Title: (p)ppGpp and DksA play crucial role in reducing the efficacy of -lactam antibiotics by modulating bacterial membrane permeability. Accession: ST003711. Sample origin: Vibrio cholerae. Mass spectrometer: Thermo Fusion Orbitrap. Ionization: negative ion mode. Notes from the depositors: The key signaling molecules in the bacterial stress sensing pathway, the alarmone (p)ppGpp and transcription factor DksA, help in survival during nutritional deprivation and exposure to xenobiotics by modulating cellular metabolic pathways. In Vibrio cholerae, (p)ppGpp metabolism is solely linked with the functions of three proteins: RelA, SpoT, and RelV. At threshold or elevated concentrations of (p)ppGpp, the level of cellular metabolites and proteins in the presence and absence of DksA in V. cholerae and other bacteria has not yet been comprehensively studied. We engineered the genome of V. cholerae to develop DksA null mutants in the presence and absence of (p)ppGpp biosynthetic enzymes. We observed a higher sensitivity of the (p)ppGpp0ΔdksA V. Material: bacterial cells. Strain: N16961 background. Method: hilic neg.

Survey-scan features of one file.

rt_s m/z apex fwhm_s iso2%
1219 566.7696 5.1e3 58 -
1221 312.8488 8.4e3 83 -
1221 468.7923 8.1e3 69 -
1221 410.7686 7.5e3 98 -
1221 444.7477 6.6e3 106 -
1221 394.7946 5.0e3 76 -
1223 160.9493 2.1e4 87 -
1223 212.8741 1.6e4 90 -
1223 444.7659 1.6e4 115 -
1223 254.8907 7.7e3 83 -
1223 390.2946 6.3e3 71 -
1223 160.9681 5.3e3 71 -
1223 119.0249 5.2e3 27 -
1223 614.6783 5.1e3 32 -
1224 236.8613 3.8e4 82 -
1224 230.8453 1.5e4 87 -
1224 424.8023 1.1e4 85 -
1224 372.8127 1.0e4 83 -
1224 348.7864 8.4e3 82 -
1224 484.7010 6.9e3 108 -
1226 270.8588 4.1e4 760 -
1226 134.9255 3.6e4 46 -
1226 402.7558 1.1e4 99 -
1226 264.8428 9.0e3 335 -
1226 482.7609 7.1e3 99 -
1226 92.9327 7.0e3 113 -
1226 298.8617 6.6e3 71 -
1226 468.7270 6.0e3 64 -
1226 616.6753 5.2e3 34 -
1228 98.9667 5.6e4 147 -
1228 116.9594 1.4e4 80 -
1228 408.7710 1.3e4 83 -
1228 330.8147 1.3e4 101 -
1228 426.7940 9.4e3 112 -
1228 458.6591 5.6e3 71 -
1228 171.0674 5.5e3 27 -
1228 306.7754 5.3e3 85 -
1228 336.8177 5.2e3 34 -
1228 556.6361 5.0e3 53 -
1228 544.7404 4.8e3 25 -
1230 212.9574 7.0e3 85 -
1230 434.7947 5.9e3 41 -
1230 520.6958 5.8e3 108 -
1230 492.7719 4.8e3 43 -
1231 346.7887 2.4e4 126 -
1231 404.7471 9.1e3 103 -
1231 134.9444 7.3e3 44 -
1231 484.7582 6.1e3 50 -
1233 328.8174 1.5e4 108 -
1233 274.8355 9.3e3 87 -
1233 294.8199 9.3e3 80 -
1233 312.7915 9.2e3 80 -
1233 466.7296 6.5e3 76 -
1233 446.7452 5.6e3 96 -
1235 476.6881 6.2e3 41 -
1237 144.1109 5.1e4 74 -
1237 114.9801 4.2e4 96 -
1237 228.8481 3.2e4 101 -
1237 420.7213 1.7e4 105 -
1237 500.7267 7.0e3 9 -
1237 420.7787 6.2e3 137 -
1237 372.7943 4.9e3 58 -
1239 220.8873 1.1e4 85 -
1239 117.9546 9.6e3 121 -
1239 516.7010 7.4e3 78 -
1239 214.8714 5.3e3 74 -
1240 134.9255 3.5e4 21 -
1240 518.6982 9.7e3 85 -
1242 136.9225 1.4e4 112 -
1242 428.7916 1.0e4 76 -
1242 458.7164 5.8e3 83 -
1244 344.7913 2.6e4 121 -
1244 322.8015 8.5e3 87 -
1244 386.7239 8.4e3 82 -
1244 502.7243 8.4e3 76 -
1246 232.8374 1.3e4 117 -
1246 286.8068 1.0e4 69 -
1246 422.7187 1.0e4 82 -
1246 482.7036 8.1e3 83 -
1246 500.7302 4.8e3 16 -
1247 310.7939 1.7e4 85 -
1247 346.7706 1.2e4 90 -
1247 542.6597 8.0e3 34 -
1247 592.6311 6.5e3 67 -
1247 418.7814 5.9e3 90 -
1247 580.6806 5.6e3 83 -
1249 230.8403 1.9e4 113 -
1249 302.7808 1.6e4 87 -
1249 400.7579 1.2e4 96 -
1249 378.7110 9.0e3 39 -
1249 434.7553 7.0e3 131 -
1251 348.7680 1.1e4 89 -
1251 250.8091 8.0e3 98 -
1253 474.6904 6.9e3 51 -
1253 108.0214 6.2e3 14 -
1254 92.9278 4.6e4 55 -
1254 304.7781 1.4e4 87 -
1256 238.8011 2.2e4 126 -
1256 376.7133 8.9e3 103 -
1256 558.6335 8.0e3 55 -
1256 288.8041 7.8e3 98 -
1256 578.6546 5.3e3 44 -
1258 248.8114 2.9e4 103 -
1258 161.9445 1.5e4 121 -
1258 320.8043 8.7e3 145 -
1258 308.7675 6.4e3 98 -
1258 362.7368 6.3e3 74 -
1258 85.0293 5.8e3 85 -
1260 134.9255 4.0e4 53 -
1260 90.9357 2.0e4 94 -
1260 436.7526 8.8e3 98 -
1260 576.6577 6.5e3 50 -
1260 498.6305 5.3e3 20 -
1262 246.8142 4.1e4 119 -
1262 520.6778 7.4e3 67 -
1262 458.6300 5.0e3 67 -
1263 324.7415 1.6e4 87 -
1263 494.6538 1.4e4 57 -
1263 460.7139 6.7e3 80 -
1263 108.0214 6.0e3 12 -
1263 136.9414 4.8e3 12 -
1265 478.6796 9.1e3 73 -
1265 550.6189 7.1e3 53 -
1267 306.7702 1.5e4 110 -
1267 380.7026 8.8e3 94 -
1267 452.6434 8.0e3 37 -
1267 394.7368 7.1e3 89 -
1267 406.7447 6.2e3 80 -
1267 534.6462 5.8e3 71 -
1269 127.0011 3.7e4 161 -
1269 400.6715 6.8e3 51 -
1269 180.8400 4.9e3 16 -
1270 396.6767 1.8e4 103 -
1270 554.6101 7.0e3 60 -
1270 340.7729 6.9e3 117 -
1270 436.6693 6.4e3 50 -
1270 137.0243 5.1e3 43 -
1270 102.0640 5.0e3 16 -
1272 380.7086 5.5e3 64 -
1274 322.7441 3.1e4 101 -
1274 304.7729 1.4e4 92 -
1274 570.5839 7.8e3 34 -
1274 460.6564 7.5e3 59 -
1274 492.6567 7.1e3 76 -
1274 526.5743 4.8e3 9 -
1276 320.7469 2.8e4 101 -
1276 472.6066 1.5e4 92 -
1276 474.6041 9.4e3 101 -
1276 402.7494 7.3e3 37 -
1278 418.7240 1.5e4 105 -
1278 496.6513 8.9e3 105 -
1278 668.4777 6.3e3 51 -
1279 480.6771 6.6e3 101 -
1281 280.8876 9.6e3 64 -
1281 552.6131 8.7e3 73 -
1283 646.4964 5.5e3 27 -
1283 566.5893 5.3e3 37 -
1283 310.9346 4.8e3 27 -
1285 169.8769 7.1e3 7 -
1285 398.7314 6.3e3 99 -
1285 592.5479 5.1e3 32 -
1286 398.6741 1.2e4 101 -
1286 466.5901 5.6e3 35 -
1286 164.0208 5.5e3 16 -
1288 394.6795 1.4e4 82 -
1288 296.7598 1.2e4 96 -
1288 382.7000 7.4e3 89 -
1288 143.9155 6.7e3 96 -
1288 194.9058 6.3e3 48 -
1288 374.9854 5.6e3 25 -
1288 328.9007 5.5e3 71 -
1290 169.8771 7.1e3 7 -
1290 496.6333 7.0e3 85 -
1290 542.5448 5.6e3 59 -
1290 207.1391 4.9e3 60 -
1292 256.8431 8.8e3 50 -
1292 528.5680 8.3e3 57 -
1292 108.0215 6.3e3 32 -
1293 470.6093 1.9e4 76 -
1293 378.7052 6.2e3 83 -
1293 154.9472 5.5e3 85 -
1295 666.4809 6.2e3 48 -
1295 460.6567 5.1e3 14 -
1295 232.9248 5.0e3 23 -
1297 588.5251 5.4e3 57 -
1297 326.1108 5.2e3 39 -
1299 94.9249 5.6e4 64 -
1301 568.5863 8.7e3 60 -
1301 100.9645 6.6e3 119 -
1301 132.0566 6.0e3 50 -
1301 674.4390 6.0e3 62 -
1304 658.4661 6.7e3 74 -
1308 592.6311 5.6e3 21 -
1309 206.8790 5.3e3 66 -
1309 356.8176 4.9e3 20 -
1311 444.6251 6.4e3 96 -
1311 738.3888 6.2e3 14 -
1311 772.3324 4.8e3 7 -
1313 108.0214 6.0e3 23 -
1313 736.3918 5.4e3 46 -
